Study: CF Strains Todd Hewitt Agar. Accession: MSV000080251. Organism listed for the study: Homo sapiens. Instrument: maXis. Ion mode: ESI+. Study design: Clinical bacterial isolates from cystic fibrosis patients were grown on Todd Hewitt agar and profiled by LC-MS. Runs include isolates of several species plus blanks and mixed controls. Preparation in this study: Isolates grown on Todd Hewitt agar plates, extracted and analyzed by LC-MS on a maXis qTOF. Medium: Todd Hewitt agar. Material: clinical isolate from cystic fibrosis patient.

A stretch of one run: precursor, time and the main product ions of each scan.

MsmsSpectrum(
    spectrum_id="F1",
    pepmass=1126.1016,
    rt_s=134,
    MZ=[96.8691, 187.0600, 187.9420, 188.0688, 189.0728, 190.0806, 205.0967, 206.0972, 227.1714, 253.1221, 279.0032, 279.1369, 316.1864, 320.1294, 324.1433, 356.1412, 401.2113, 410.1963, 449.1681, 484.1873, 505.9835, 532.1412, 557.2487, 618.2859, 631.5742, 654.2657, 836.3199, 922.0120],
    I=[99, 91, 91, 614, 158, 87, 999, 412, 81, 83, 78, 132, 81, 81, 86, 90, 81, 80, 87, 93, 89, 84, 86, 81, 78, 75, 84, 276]
)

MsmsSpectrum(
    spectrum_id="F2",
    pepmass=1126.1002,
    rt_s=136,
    MZ=[97.9738, 118.0640, 147.1175, 188.0704, 189.0768, 205.0959, 206.0988, 227.0785, 249.0901, 251.1336, 279.1311, 280.1266, 301.1094, 324.0897, 343.1909, 434.2243, 490.2822, 513.7175, 545.2352, 591.5530, 651.1728, 675.2020, 804.3516, 922.0037, 922.1118, 922.1722, 922.9966, 938.3058],
    I=[92, 105, 94, 616, 84, 999, 128, 160, 76, 84, 149, 87, 89, 81, 88, 78, 81, 78, 88, 87, 79, 94, 81, 222, 79, 78, 94, 94]
)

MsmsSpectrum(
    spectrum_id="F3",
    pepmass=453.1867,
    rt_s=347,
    MZ=[84.0816, 107.0879, 120.0826, 134.1134, 138.0696, 140.0740, 156.0747, 162.0996, 168.1406, 173.0085, 196.1315, 202.0582, 215.1228, 216.1475, 216.9666, 227.8219, 228.9786, 247.0579, 250.9760, 259.1253, 292.1759, 297.1704, 309.0758, 319.1211, 333.6607, 343.2607, 355.2188, 453.1872],
    I=[132, 132, 134, 162, 132, 156, 145, 117, 130, 115, 121, 130, 156, 119, 190, 117, 134, 121, 145, 112, 162, 132, 123, 128, 130, 136, 173, 999]
)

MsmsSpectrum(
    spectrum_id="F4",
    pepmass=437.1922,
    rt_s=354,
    MZ=[83.0911, 95.0852, 96.0413, 98.9837, 123.1133, 131.0030, 135.0081, 168.9664, 174.2212, 189.1675, 196.9424, 202.1066, 206.0934, 213.1534, 214.0977, 233.0848, 251.1523, 254.0748, 256.9633, 266.0833, 277.1367, 287.1132, 303.1165, 319.1731, 341.1864, 345.1414, 422.8089, 437.1940],
    I=[135, 125, 114, 118, 128, 128, 156, 125, 130, 123, 132, 121, 172, 116, 142, 114, 118, 137, 167, 125, 116, 123, 190, 130, 125, 118, 165, 999]
)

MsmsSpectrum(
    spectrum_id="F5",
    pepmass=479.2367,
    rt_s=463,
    MZ=[81.0795, 91.9367, 107.0490, 117.0696, 123.1159, 124.1178, 135.0005, 141.0158, 141.0499, 173.1265, 210.1478, 261.8368, 263.1254, 265.1004, 290.1500, 306.6974, 310.1237, 345.2419, 369.2059, 372.2526, 385.2347, 386.2404, 396.2657, 405.2675, 432.2361, 433.2402, 476.3766, 479.2366],
    I=[128, 139, 160, 162, 449, 164, 137, 376, 146, 148, 146, 128, 999, 196, 160, 153, 333, 137, 128, 155, 269, 283, 135, 128, 299, 203, 146, 153]
)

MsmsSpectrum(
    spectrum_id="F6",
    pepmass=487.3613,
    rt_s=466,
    MZ=[116.0739, 135.0131, 157.0826, 158.0633, 182.0778, 186.0260, 188.0215, 215.0272, 229.1568, 251.1342, 255.0716, 259.1420, 268.0952, 300.9459, 317.2556, 322.1358, 331.1355, 339.2845, 355.1112, 357.1815, 395.1274, 427.1049, 451.2487, 457.4223, 469.1804, 478.6621, 485.3571, 487.3608],
    I=[193, 167, 177, 107, 116, 88, 118, 93, 121, 107, 125, 93, 79, 114, 151, 105, 121, 118, 112, 91, 139, 107, 160, 107, 139, 130, 146, 999]
)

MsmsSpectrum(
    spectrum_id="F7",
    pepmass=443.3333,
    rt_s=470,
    MZ=[64.9068, 102.0932, 110.0728, 119.0870, 127.0359, 135.0035, 142.1047, 148.1126, 152.1730, 155.0210, 182.1417, 182.9528, 202.0893, 207.0850, 216.9022, 242.9228, 261.1260, 268.1238, 272.9400, 276.9184, 283.2643, 287.2616, 314.3122, 315.1515, 340.3286, 341.3206, 408.9933, 443.3292],
    I=[76, 99, 99, 109, 122, 113, 78, 81, 78, 111, 101, 102, 97, 78, 88, 97, 90, 97, 104, 97, 79, 111, 86, 127, 115, 83, 83, 999]
)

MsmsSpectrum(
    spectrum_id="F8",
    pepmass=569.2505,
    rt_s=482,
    MZ=[78.0194, 79.9806, 135.0038, 138.0232, 157.0600, 179.1363, 201.1272, 210.0482, 253.1131, 268.1536, 277.1373, 301.0181, 309.2057, 311.1138, 313.3267, 339.2256, 354.2311, 367.1615, 385.2862, 422.9039, 436.1782, 439.0934, 441.2873, 469.7357, 526.3022, 531.4178, 567.4224, 569.2519],
    I=[151, 101, 122, 129, 149, 132, 120, 96, 115, 139, 101, 117, 125, 132, 132, 149, 117, 105, 122, 115, 129, 101, 98, 117, 115, 117, 108, 999]
)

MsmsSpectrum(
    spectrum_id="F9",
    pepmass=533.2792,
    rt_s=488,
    MZ=[55.0056, 97.0649, 117.1061, 134.9528, 183.0014, 204.9737, 221.1979, 266.1810, 278.1108, 279.1162, 280.9825, 337.2948, 349.1569, 362.1502, 376.3676, 384.3190, 413.3268, 414.7790, 421.1352, 430.1290, 433.1551, 440.1934, 442.9420, 477.1885, 480.1267, 487.3290, 531.3743, 533.2789],
    I=[110, 103, 150, 136, 92, 106, 163, 81, 108, 112, 86, 123, 99, 103, 106, 130, 81, 112, 114, 106, 139, 101, 99, 86, 103, 84, 306, 999]
)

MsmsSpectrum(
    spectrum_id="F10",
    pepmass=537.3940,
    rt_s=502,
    MZ=[93.0724, 102.0632, 123.1145, 133.0751, 146.0539, 170.9650, 171.0976, 172.9984, 238.8291, 245.0782, 252.0421, 279.8477, 282.2784, 291.1567, 293.2057, 307.1073, 308.1196, 311.2947, 399.2275, 428.3708, 442.2227, 443.2438, 444.9530, 489.3943, 497.2781, 498.2114, 498.2835, 537.3935],
    I=[95, 96, 91, 103, 139, 86, 96, 98, 95, 107, 95, 103, 116, 87, 112, 136, 139, 109, 112, 89, 109, 103, 95, 105, 999, 112, 287, 251]
)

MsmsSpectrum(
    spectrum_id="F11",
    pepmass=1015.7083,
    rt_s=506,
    MZ=[146.9365, 190.0076, 199.1017, 200.0903, 304.8402, 313.2729, 325.2747, 344.8531, 351.2207, 355.2708, 368.9489, 437.2029, 452.1932, 498.8001, 520.2590, 523.1902, 531.1136, 548.8096, 644.1295, 685.4315, 686.4349, 687.2223, 687.3005, 689.1100, 726.5036, 728.1066, 913.0596, 1012.7034],
    I=[78, 80, 78, 76, 93, 97, 74, 78, 106, 84, 93, 93, 106, 110, 108, 74, 85, 106, 74, 999, 458, 82, 91, 108, 76, 103, 82, 85]
)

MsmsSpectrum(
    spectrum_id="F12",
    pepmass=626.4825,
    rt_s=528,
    MZ=[121.1001, 133.0842, 135.1146, 146.9080, 149.1355, 161.1370, 162.0442, 171.1027, 177.0087, 185.0807, 234.9189, 247.2333, 263.0251, 269.0788, 283.2604, 284.2634, 285.3112, 294.9851, 313.2696, 314.2687, 325.1645, 340.2884, 351.2217, 359.1794, 367.3150, 368.3546, 494.1551, 519.2750],
    I=[77, 68, 83, 65, 60, 56, 60, 82, 68, 56, 65, 61, 73, 68, 999, 372, 62, 57, 122, 61, 74, 57, 69, 64, 167, 95, 58, 74]
)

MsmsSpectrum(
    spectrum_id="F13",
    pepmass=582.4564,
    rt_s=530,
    MZ=[91.9786, 107.0552, 109.1032, 118.0870, 129.1012, 133.0773, 135.0014, 152.0948, 155.1104, 162.0087, 163.8026, 181.1480, 242.2791, 280.2434, 283.2629, 283.3110, 284.2669, 285.2809, 302.7968, 334.9988, 351.2031, 357.1478, 397.2438, 414.1034, 439.3807, 485.3258, 523.3190, 565.4114],
    I=[84, 104, 94, 83, 103, 167, 111, 79, 88, 84, 98, 84, 79, 111, 999, 84, 276, 84, 83, 101, 83, 79, 84, 108, 86, 88, 106, 81]
)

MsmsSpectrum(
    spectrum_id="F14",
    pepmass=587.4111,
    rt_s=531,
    MZ=[145.1375, 152.9761, 184.1191, 184.8898, 206.1479, 239.2468, 242.1614, 242.2820, 253.1223, 257.2665, 265.9248, 268.8862, 284.2676, 287.1405, 288.8205, 304.2685, 332.1782, 350.8192, 352.8552, 405.1952, 410.2851, 442.3063, 465.8011, 563.3520, 567.7770, 585.2412, 585.5057, 587.4125],
    I=[78, 41, 49, 47, 55, 61, 49, 59, 49, 62, 42, 43, 46, 54, 42, 51, 48, 44, 67, 44, 45, 61, 52, 59, 67, 46, 46, 999]
)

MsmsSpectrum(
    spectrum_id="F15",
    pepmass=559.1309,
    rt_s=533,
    MZ=[160.9779, 176.0709, 203.1562, 208.2138, 219.1214, 223.0585, 224.0602, 224.9508, 225.0616, 229.1654, 230.1987, 233.1215, 255.1187, 281.0592, 282.9854, 283.2597, 285.2338, 301.0695, 354.8521, 355.0656, 356.0777, 357.3054, 360.0235, 391.0474, 413.2823, 557.3596, 557.4367, 559.1334],
    I=[89, 86, 82, 88, 76, 67, 82, 67, 89, 113, 89, 82, 92, 92, 67, 76, 98, 103, 67, 128, 79, 70, 95, 119, 68, 112, 74, 999]
)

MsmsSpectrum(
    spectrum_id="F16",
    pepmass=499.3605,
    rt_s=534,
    MZ=[134.8997, 184.8852, 187.8331, 205.9254, 240.2596, 243.1214, 260.1218, 272.2642, 275.1221, 283.2632, 304.3692, 318.3396, 320.1510, 321.7180, 324.1364, 331.1711, 346.8022, 361.6965, 437.4825, 439.8266, 443.0049, 466.2047, 476.3721, 480.4506, 487.6978, 497.3506, 497.4969, 499.3607],
    I=[22, 31, 23, 27, 25, 23, 25, 30, 24, 30, 26, 31, 25, 26, 27, 23, 35, 29, 23, 27, 26, 25, 26, 24, 32, 24, 26, 999]
)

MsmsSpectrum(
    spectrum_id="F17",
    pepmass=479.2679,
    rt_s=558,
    MZ=[133.0841, 137.1301, 145.0968, 162.0543, 165.1563, 177.1648, 184.8874, 202.0980, 203.1365, 218.1427, 224.2299, 226.8990, 227.2615, 257.3208, 291.1836, 318.2474, 335.1880, 341.1650, 347.1689, 353.2102, 396.0125, 418.3740, 432.8050, 435.2568, 459.3113, 462.7773, 474.2745, 479.2693],
    I=[147, 165, 85, 117, 82, 102, 100, 82, 91, 115, 128, 91, 119, 67, 111, 113, 97, 69, 85, 106, 117, 91, 72, 78, 128, 137, 76, 999]
)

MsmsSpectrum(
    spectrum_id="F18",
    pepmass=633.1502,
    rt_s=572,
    MZ=[117.0920, 120.0958, 184.8861, 188.0785, 193.0813, 225.0642, 226.8781, 229.0000, 242.2760, 247.1583, 283.0458, 283.2739, 304.0191, 321.1514, 339.2968, 351.3745, 355.0648, 356.0713, 357.0648, 358.0650, 371.1133, 376.0864, 452.3128, 506.7267, 629.4052, 631.3884, 631.4727, 633.1498],
    I=[166, 113, 120, 113, 119, 134, 115, 107, 130, 103, 107, 105, 102, 102, 134, 117, 102, 160, 207, 117, 113, 130, 103, 115, 119, 171, 115, 999]
)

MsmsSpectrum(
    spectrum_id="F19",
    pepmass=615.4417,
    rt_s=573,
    MZ=[87.0439, 89.0630, 99.0808, 140.0718, 140.9531, 161.0738, 190.9024, 194.8114, 221.1446, 242.8455, 268.8112, 282.8115, 284.1336, 284.8123, 295.2307, 378.0548, 380.0209, 402.9774, 433.4253, 487.3553, 500.2807, 520.9792, 535.1494, 588.7981, 609.1886, 612.4014, 613.8948, 615.4439],
    I=[63, 38, 32, 31, 26, 27, 25, 25, 27, 27, 41, 23, 36, 33, 29, 22, 29, 34, 30, 23, 25, 31, 22, 23, 28, 27, 32, 999]
)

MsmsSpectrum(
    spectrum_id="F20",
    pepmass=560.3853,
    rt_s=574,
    MZ=[145.0443, 204.0528, 253.1036, 280.2136, 297.1744, 307.1015, 312.7710, 317.1881, 347.1386, 367.1425, 370.3605, 385.1812, 403.2006, 403.2773, 404.2077, 405.2031, 441.2539, 459.2668, 460.2659, 468.3494, 513.3849, 515.3243, 516.3336, 517.3406, 530.2865, 557.4233, 557.4655, 558.4469],
    I=[105, 95, 91, 138, 103, 101, 95, 89, 239, 91, 93, 89, 999, 194, 490, 95, 154, 517, 414, 117, 89, 167, 387, 91, 105, 105, 117, 99]
)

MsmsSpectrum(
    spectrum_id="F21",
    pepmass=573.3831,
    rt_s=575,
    MZ=[120.0850, 135.0002, 147.0069, 176.0738, 184.8880, 185.8307, 209.1129, 268.2252, 279.2029, 279.2926, 347.1344, 373.1508, 398.9813, 403.2010, 403.2453, 445.2466, 459.2656, 460.2557, 478.5835, 523.0556, 526.3387, 537.3118, 538.3057, 543.0891, 561.6978, 571.4185, 571.5059, 573.3751],
    I=[49, 50, 37, 33, 39, 54, 36, 42, 45, 38, 35, 37, 35, 38, 37, 48, 52, 36, 41, 49, 43, 108, 50, 36, 50, 999, 83, 53]
)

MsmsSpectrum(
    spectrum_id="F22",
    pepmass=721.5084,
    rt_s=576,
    MZ=[97.0670, 115.0885, 164.0057, 195.0042, 220.2058, 282.2605, 282.8219, 333.2657, 339.2908, 377.4178, 495.2670, 551.3236, 552.3317, 552.5294, 577.5138, 578.5240, 579.5260, 607.3938, 608.3975, 636.1747, 640.9080, 663.4551, 664.4487, 681.4959, 681.5664, 685.4327, 718.4697, 718.6082],
    I=[131, 149, 147, 198, 142, 131, 142, 145, 131, 149, 140, 211, 160, 134, 420, 487, 174, 236, 167, 138, 149, 149, 140, 198, 145, 999, 247, 134]
)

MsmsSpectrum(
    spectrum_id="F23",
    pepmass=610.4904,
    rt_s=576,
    MZ=[87.0421, 89.0623, 95.0893, 111.1204, 135.0038, 157.0999, 181.9623, 196.8619, 197.2079, 202.0897, 243.1929, 248.8301, 268.2643, 269.1572, 282.3373, 283.2578, 301.0491, 302.9595, 311.2943, 312.2983, 390.1481, 423.2637, 467.4099, 468.4137, 494.3807, 535.3340, 537.3044, 565.3833],
    I=[253, 157, 157, 126, 162, 134, 138, 143, 122, 150, 169, 155, 153, 136, 131, 136, 136, 134, 999, 248, 169, 136, 172, 203, 124, 143, 134, 124]
)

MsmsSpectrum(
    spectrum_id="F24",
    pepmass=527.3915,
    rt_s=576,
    MZ=[169.0831, 190.9009, 199.1333, 211.0505, 220.0200, 242.8427, 243.1207, 284.2643, 336.9703, 337.9636, 353.1208, 358.1479, 361.1715, 366.2174, 385.1734, 386.9662, 387.2635, 388.2461, 403.1894, 451.8270, 458.4387, 466.2652, 471.3830, 507.3715, 524.4113, 524.8287, 525.4360, 527.3916],
    I=[41, 44, 41, 48, 35, 36, 42, 57, 38, 65, 61, 42, 75, 39, 40, 50, 56, 50, 41, 36, 46, 46, 36, 43, 47, 81, 42, 999]
)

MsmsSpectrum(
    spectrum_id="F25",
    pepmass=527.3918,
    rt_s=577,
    MZ=[90.0913, 95.0815, 111.1351, 119.0807, 133.0866, 176.0764, 178.8331, 184.8823, 202.8987, 217.1025, 230.0663, 240.2721, 246.9459, 259.2859, 283.2132, 283.2625, 298.3407, 311.8154, 355.2870, 360.7296, 361.2206, 417.3340, 467.2959, 477.8053, 514.7596, 514.8453, 524.2109, 527.3922],
    I=[15, 19, 16, 14, 25, 15, 15, 14, 15, 14, 14, 16, 13, 13, 19, 16, 14, 13, 15, 14, 16, 19, 14, 14, 15, 22, 17, 999]
)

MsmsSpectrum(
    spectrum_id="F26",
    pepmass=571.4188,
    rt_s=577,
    MZ=[57.9772, 133.0912, 136.1147, 138.0862, 147.9097, 177.1119, 257.1679, 279.1962, 287.1504, 298.2789, 301.2837, 334.0645, 347.1283, 385.2553, 396.8993, 401.1633, 414.7754, 434.9377, 439.3434, 459.2690, 553.4643, 567.3135, 568.3272, 568.5604, 568.8581, 569.3746, 569.5729, 571.4196],
    I=[48, 36, 41, 40, 39, 56, 46, 42, 34, 33, 42, 35, 44, 37, 37, 34, 34, 39, 35, 34, 36, 35, 35, 79, 35, 81, 41, 999]
)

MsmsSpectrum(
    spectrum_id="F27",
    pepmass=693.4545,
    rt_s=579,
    MZ=[79.0553, 101.0695, 107.0840, 140.0671, 183.0606, 193.0868, 195.1391, 203.1280, 207.0910, 211.1096, 228.1554, 235.1658, 284.8177, 340.3137, 341.3119, 416.2298, 429.2186, 438.2064, 457.1960, 461.2604, 483.3682, 505.3475, 506.3495, 551.4921, 663.4745, 691.4432, 691.9380, 693.4522],
    I=[84, 72, 87, 101, 84, 70, 72, 82, 71, 86, 81, 69, 79, 79, 71, 80, 79, 110, 84, 84, 111, 111, 89, 104, 69, 95, 122, 999]
)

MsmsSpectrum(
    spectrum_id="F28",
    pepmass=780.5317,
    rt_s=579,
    MZ=[118.0877, 147.1201, 162.0948, 195.0058, 207.9976, 222.0147, 229.1474, 241.8924, 260.1314, 339.2840, 341.3192, 384.7363, 419.1550, 449.3539, 465.2867, 495.2662, 516.2172, 551.3314, 552.3379, 578.0118, 589.4184, 599.5387, 605.5523, 607.3885, 608.3895, 608.4083, 663.4541, 664.4531],
    I=[149, 190, 163, 151, 185, 139, 137, 159, 154, 146, 135, 125, 127, 125, 130, 243, 125, 262, 146, 142, 154, 130, 199, 629, 156, 214, 999, 276]
)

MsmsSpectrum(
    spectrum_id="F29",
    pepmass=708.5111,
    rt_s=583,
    MZ=[102.0893, 137.0649, 176.0645, 266.2978, 274.1897, 302.8866, 313.2666, 329.2277, 439.1968, 495.2664, 495.3886, 496.2706, 496.3201, 497.2752, 537.4856, 551.3254, 552.3323, 553.3433, 607.3903, 607.4629, 608.3912, 609.3229, 609.3954, 663.4523, 664.4529, 664.5349, 665.4625, 708.5098],
    I=[121, 100, 150, 107, 103, 90, 100, 100, 165, 803, 102, 138, 121, 107, 165, 814, 555, 127, 999, 147, 474, 94, 138, 993, 656, 119, 180, 165]
)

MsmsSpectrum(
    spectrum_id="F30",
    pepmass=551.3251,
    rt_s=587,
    MZ=[117.0887, 133.0633, 163.0932, 176.0654, 184.8952, 198.9954, 207.1336, 231.1344, 235.0617, 255.1216, 285.1159, 297.2731, 300.3073, 313.3506, 321.2826, 323.2954, 342.7341, 369.3121, 395.0708, 396.3402, 399.2742, 404.4428, 437.1825, 449.3279, 491.3917, 499.9778, 510.2805, 551.3262],
    I=[76, 57, 86, 66, 81, 62, 61, 62, 67, 56, 78, 58, 86, 71, 57, 56, 102, 60, 56, 71, 55, 60, 76, 57, 68, 75, 82, 999]
)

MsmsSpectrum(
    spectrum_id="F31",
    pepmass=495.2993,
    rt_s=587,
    MZ=[118.0868, 119.0869, 150.1054, 161.0559, 162.0540, 162.9231, 167.0340, 183.0684, 184.9019, 202.1005, 206.1106, 225.0071, 230.2437, 283.2627, 285.3106, 306.9510, 336.7870, 340.2801, 364.7914, 383.1892, 451.2092, 452.3120, 454.3224, 468.7743, 479.4221, 482.3515, 488.3031, 495.2978],
    I=[64, 54, 51, 55, 56, 57, 77, 58, 49, 55, 83, 63, 69, 57, 52, 64, 58, 80, 51, 54, 52, 52, 81, 65, 58, 62, 54, 999]
)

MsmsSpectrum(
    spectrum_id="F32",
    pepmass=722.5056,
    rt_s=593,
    MZ=[87.0477, 95.0853, 97.0972, 107.9683, 117.0938, 120.9643, 132.0954, 148.9923, 164.0079, 184.8894, 287.0599, 313.2735, 433.9597, 448.3812, 450.8470, 551.3326, 569.8967, 577.5050, 578.5220, 585.1070, 587.3981, 659.1724, 663.4559, 669.2087, 685.4361, 686.4326, 719.4630, 720.5650],
    I=[124, 99, 108, 124, 104, 100, 144, 121, 113, 153, 108, 99, 139, 119, 104, 110, 99, 133, 332, 108, 102, 100, 188, 139, 999, 205, 144, 122]
)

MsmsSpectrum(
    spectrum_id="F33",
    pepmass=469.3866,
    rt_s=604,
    MZ=[83.0876, 113.8677, 125.1054, 134.0999, 154.0853, 162.0462, 176.0667, 184.8945, 210.8470, 225.0822, 229.1024, 233.1582, 240.2629, 285.1199, 296.7119, 298.2652, 299.1172, 314.9651, 342.7791, 407.4998, 412.0753, 426.5173, 429.3300, 447.3212, 463.7745, 466.3413, 467.3345, 469.3863],
    I=[70, 79, 62, 111, 81, 65, 78, 56, 44, 68, 44, 44, 53, 52, 48, 49, 54, 69, 52, 63, 77, 54, 49, 71, 45, 45, 46, 999]
)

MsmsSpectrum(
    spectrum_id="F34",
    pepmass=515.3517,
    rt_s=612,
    MZ=[70.9393, 101.0612, 111.0803, 134.0143, 146.9100, 160.0332, 176.0720, 181.0833, 185.8871, 230.2482, 256.2589, 268.0356, 270.2435, 283.2579, 284.2638, 289.1410, 292.8203, 294.2166, 381.7994, 412.2718, 417.2028, 453.7757, 469.2841, 472.2840, 473.2954, 492.0526, 512.3884, 515.3497],
    I=[205, 192, 176, 183, 139, 186, 217, 189, 173, 167, 605, 145, 148, 167, 173, 135, 158, 135, 167, 192, 145, 145, 151, 154, 145, 151, 148, 999]
)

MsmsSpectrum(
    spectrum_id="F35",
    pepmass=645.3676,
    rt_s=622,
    MZ=[118.1000, 163.1342, 179.1150, 197.1437, 249.1216, 263.2090, 272.8846, 324.9460, 333.2802, 345.0167, 363.1782, 382.8633, 419.2298, 419.3873, 422.8344, 457.2093, 475.3360, 476.2986, 486.2987, 501.2955, 519.4337, 531.4498, 556.4332, 562.3196, 600.1475, 641.9020, 643.5106, 645.3698],
    I=[119, 90, 92, 111, 159, 92, 95, 118, 99, 99, 112, 111, 161, 95, 131, 100, 112, 99, 97, 116, 107, 99, 116, 111, 111, 100, 180, 999]
)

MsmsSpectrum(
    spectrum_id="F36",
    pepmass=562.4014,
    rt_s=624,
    MZ=[117.0716, 140.0764, 176.0656, 184.9291, 213.1362, 232.9879, 251.0440, 252.0543, 257.9205, 281.2911, 282.2783, 283.2735, 299.3006, 307.1102, 309.3269, 310.1288, 310.3104, 327.3387, 327.3761, 363.1723, 419.2301, 420.2351, 475.2908, 559.3745, 559.4203, 559.5214, 560.3790, 560.5236],
    I=[129, 115, 109, 109, 137, 99, 134, 109, 114, 115, 681, 99, 195, 450, 145, 129, 369, 153, 112, 999, 735, 193, 209, 132, 109, 603, 119, 457]
)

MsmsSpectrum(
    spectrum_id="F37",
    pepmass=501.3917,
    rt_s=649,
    MZ=[134.9988, 138.0486, 162.9105, 163.0247, 163.0602, 176.0602, 184.8911, 191.9060, 210.0535, 234.1391, 244.0611, 245.0839, 253.0208, 263.2278, 275.2766, 284.8038, 307.0102, 369.1555, 369.2243, 391.1649, 399.2209, 411.2704, 457.2757, 458.3525, 459.2850, 499.2669, 499.3597, 501.3904],
    I=[264, 344, 276, 385, 293, 390, 264, 270, 230, 339, 218, 230, 299, 413, 258, 241, 321, 304, 270, 224, 413, 230, 287, 253, 247, 321, 235, 999]
)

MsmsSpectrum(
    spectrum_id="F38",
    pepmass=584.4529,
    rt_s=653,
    MZ=[112.1138, 124.1117, 125.1209, 132.9834, 134.9968, 144.0738, 158.9666, 175.0360, 176.0658, 208.8484, 220.2559, 242.1392, 243.1349, 274.1652, 281.2919, 282.2799, 283.2767, 293.1988, 295.8907, 299.3051, 300.3079, 311.2964, 385.3542, 539.5737, 547.1082, 559.3632, 574.4189, 582.3643],
    I=[291, 999, 263, 268, 272, 409, 259, 259, 477, 291, 281, 718, 286, 667, 440, 745, 440, 259, 263, 463, 277, 672, 259, 345, 277, 313, 363, 536]
)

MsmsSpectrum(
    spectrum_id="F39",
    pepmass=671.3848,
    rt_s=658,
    MZ=[87.0496, 109.1033, 115.0737, 127.9835, 136.0058, 140.1614, 158.9593, 165.9213, 224.1231, 249.0938, 313.1826, 329.1560, 385.2166, 387.1425, 419.1353, 447.9944, 469.0469, 479.3582, 526.0974, 532.4314, 553.3910, 554.7609, 631.0462, 634.9774, 646.5409, 669.4141, 669.5724, 671.3840],
    I=[92, 66, 56, 55, 67, 53, 58, 55, 66, 76, 98, 59, 66, 52, 52, 53, 65, 56, 66, 71, 58, 53, 70, 54, 53, 100, 69, 999]
)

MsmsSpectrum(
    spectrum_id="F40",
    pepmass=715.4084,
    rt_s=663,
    MZ=[117.0888, 132.9854, 135.0012, 176.0693, 216.9236, 270.9730, 271.1497, 298.9963, 328.7838, 330.1405, 339.2895, 460.6708, 497.2769, 511.8716, 531.8843, 551.4914, 571.3157, 596.3831, 645.5489, 647.4275, 648.4203, 649.4236, 669.4038, 669.8917, 670.4087, 670.4905, 671.4041, 673.3796],
    I=[68, 74, 70, 63, 95, 73, 80, 75, 70, 80, 95, 63, 112, 93, 78, 61, 74, 63, 77, 102, 111, 102, 999, 63, 331, 82, 240, 123]
)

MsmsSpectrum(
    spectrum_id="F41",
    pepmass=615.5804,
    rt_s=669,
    MZ=[115.0929, 132.9835, 135.0085, 157.1225, 163.0506, 163.0912, 175.0322, 211.0320, 226.9593, 234.8674, 243.9439, 270.9789, 274.9115, 279.1898, 299.0521, 316.8627, 319.9381, 323.0784, 323.9473, 343.0186, 448.9754, 485.4841, 511.0279, 573.3575, 612.8965, 613.3460, 613.5215, 615.5804],
    I=[138, 103, 107, 120, 101, 142, 122, 128, 107, 158, 130, 115, 138, 109, 120, 128, 120, 118, 105, 128, 99, 103, 99, 197, 122, 111, 107, 999]
)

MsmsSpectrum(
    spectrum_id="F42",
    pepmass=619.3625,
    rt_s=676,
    MZ=[102.1209, 125.1292, 135.0006, 176.0636, 177.0501, 190.0401, 237.1105, 257.1505, 263.9951, 334.1136, 355.8098, 364.2209, 389.0669, 393.3250, 418.0182, 485.3759, 515.3071, 553.4051, 558.9888, 559.5131, 578.9318, 616.3079, 616.4816, 616.5947, 616.7274, 617.4625, 617.5543, 619.3637],
    I=[111, 98, 173, 94, 103, 103, 98, 118, 159, 85, 90, 109, 136, 98, 98, 114, 85, 142, 123, 103, 140, 87, 103, 271, 90, 103, 127, 999]
)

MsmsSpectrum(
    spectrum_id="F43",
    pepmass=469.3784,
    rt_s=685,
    MZ=[83.0893, 138.0556, 162.0500, 175.0278, 176.0629, 177.0693, 184.8881, 190.8968, 196.0146, 196.8895, 200.1413, 208.9516, 220.9997, 227.2073, 228.9697, 268.9937, 296.9135, 305.1949, 314.7917, 324.3438, 342.9846, 361.1822, 424.2902, 430.2443, 440.3975, 466.3525, 466.5244, 469.3783],
    I=[406, 351, 369, 363, 339, 272, 309, 351, 303, 345, 285, 272, 285, 315, 266, 291, 297, 327, 285, 369, 406, 303, 321, 297, 339, 430, 388, 999]
)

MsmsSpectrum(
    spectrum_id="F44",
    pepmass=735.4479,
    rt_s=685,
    MZ=[97.1001, 132.1026, 135.0036, 139.0759, 158.9631, 176.0741, 186.1232, 193.0921, 200.9549, 226.9489, 242.2850, 270.2536, 283.2608, 286.1845, 287.1067, 311.0081, 312.0469, 324.9002, 368.3503, 369.1825, 438.7720, 497.2776, 558.8218, 634.7555, 667.9485, 733.4205, 733.6755, 735.4462],
    I=[181, 184, 161, 155, 331, 173, 153, 199, 202, 325, 150, 150, 153, 161, 150, 357, 170, 227, 150, 155, 167, 216, 158, 199, 179, 348, 167, 999]
)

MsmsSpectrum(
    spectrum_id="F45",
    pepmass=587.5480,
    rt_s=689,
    MZ=[82.8757, 123.9385, 133.0109, 135.0033, 161.0966, 175.9524, 177.0704, 184.8852, 199.1276, 204.9141, 210.0424, 216.9227, 244.9257, 246.9740, 256.9088, 341.1761, 409.0421, 421.7068, 440.2938, 446.9932, 449.0086, 503.3940, 510.6723, 517.5234, 529.3666, 549.2491, 585.4825, 587.5483],
    I=[67, 49, 54, 96, 61, 55, 72, 67, 52, 66, 49, 51, 46, 53, 110, 55, 64, 47, 50, 49, 60, 56, 67, 71, 51, 62, 71, 999]
)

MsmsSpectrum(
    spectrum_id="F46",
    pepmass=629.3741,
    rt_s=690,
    MZ=[80.9453, 90.9766, 103.0416, 135.0021, 140.0631, 148.9317, 158.9666, 176.0712, 188.1358, 191.0124, 215.9696, 225.9539, 237.0995, 244.9786, 252.0862, 270.9783, 286.0370, 334.9698, 366.9024, 371.7466, 381.2002, 384.2258, 392.2082, 409.9513, 527.1324, 626.4348, 627.3247, 629.3762],
    I=[96, 92, 115, 84, 66, 75, 70, 73, 83, 75, 67, 74, 67, 64, 61, 69, 83, 77, 79, 73, 78, 75, 95, 69, 91, 67, 67, 999]
)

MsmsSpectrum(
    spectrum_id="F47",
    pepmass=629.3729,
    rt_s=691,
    MZ=[90.9760, 109.1011, 117.1148, 135.0004, 158.9632, 174.9649, 176.0605, 199.1304, 226.9428, 284.8174, 284.9554, 300.3113, 316.1833, 422.9568, 424.8969, 429.0292, 435.9663, 458.2044, 490.3048, 534.7313, 559.5182, 569.2419, 585.5224, 589.1145, 609.0876, 627.4859, 627.6194, 629.3735],
    I=[37, 33, 53, 52, 34, 30, 51, 32, 38, 28, 29, 30, 31, 30, 31, 29, 29, 30, 31, 38, 31, 28, 28, 32, 30, 29, 30, 999]
)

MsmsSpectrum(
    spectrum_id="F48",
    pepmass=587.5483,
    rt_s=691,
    MZ=[107.9724, 118.9700, 136.9602, 148.9365, 158.9641, 162.0513, 176.0631, 207.1282, 213.1480, 216.9347, 226.9560, 255.0649, 260.9433, 284.0567, 312.0435, 314.8485, 315.1378, 324.8922, 332.1704, 333.0261, 337.0650, 350.9871, 420.3077, 447.3041, 568.3696, 585.4720, 585.5254, 587.5469],
    I=[52, 67, 53, 59, 71, 71, 72, 66, 56, 61, 91, 58, 66, 53, 52, 53, 65, 53, 57, 67, 73, 69, 55, 51, 55, 71, 91, 999]
)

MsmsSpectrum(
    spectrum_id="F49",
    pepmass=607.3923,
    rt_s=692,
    MZ=[86.0962, 87.0423, 106.9320, 120.0024, 135.0063, 175.0362, 176.0693, 200.8541, 222.8810, 242.2795, 289.0848, 299.3033, 311.2966, 327.0786, 328.3417, 344.9618, 381.2940, 383.1452, 389.2442, 439.2034, 440.1945, 441.2420, 495.2666, 496.2721, 499.4065, 552.3231, 588.3776, 588.8744],
    I=[218, 145, 165, 185, 187, 162, 171, 182, 196, 148, 165, 165, 143, 274, 148, 145, 154, 179, 151, 669, 260, 143, 999, 621, 185, 232, 145, 154]
)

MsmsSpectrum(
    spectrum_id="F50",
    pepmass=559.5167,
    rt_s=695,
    MZ=[111.1141, 123.0438, 125.0386, 132.9841, 135.0037, 156.9877, 162.0568, 175.0343, 176.0636, 177.1119, 184.8861, 216.9200, 218.9201, 248.8864, 252.8853, 258.1052, 268.8212, 284.8177, 296.0034, 298.6806, 337.9780, 364.7693, 366.2591, 402.1839, 515.3206, 557.4424, 557.5001, 559.5171],
    I=[81, 85, 117, 78, 109, 102, 76, 122, 81, 85, 78, 98, 96, 114, 85, 91, 112, 85, 85, 138, 80, 78, 80, 93, 225, 124, 137, 999]
)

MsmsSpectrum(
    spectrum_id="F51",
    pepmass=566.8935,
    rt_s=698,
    MZ=[86.0529, 87.0999, 118.0874, 123.0927, 124.0872, 127.1485, 131.1516, 161.0390, 175.0327, 226.9498, 269.9934, 270.9794, 276.1362, 280.1644, 281.2940, 282.2800, 296.9901, 298.0235, 299.3100, 311.3064, 315.1881, 339.0067, 362.9339, 363.2456, 378.9999, 425.0293, 538.2184, 564.3925],
    I=[515, 414, 356, 356, 363, 382, 407, 401, 369, 999, 350, 337, 337, 356, 694, 681, 853, 337, 331, 407, 331, 337, 611, 331, 350, 350, 433, 350]
)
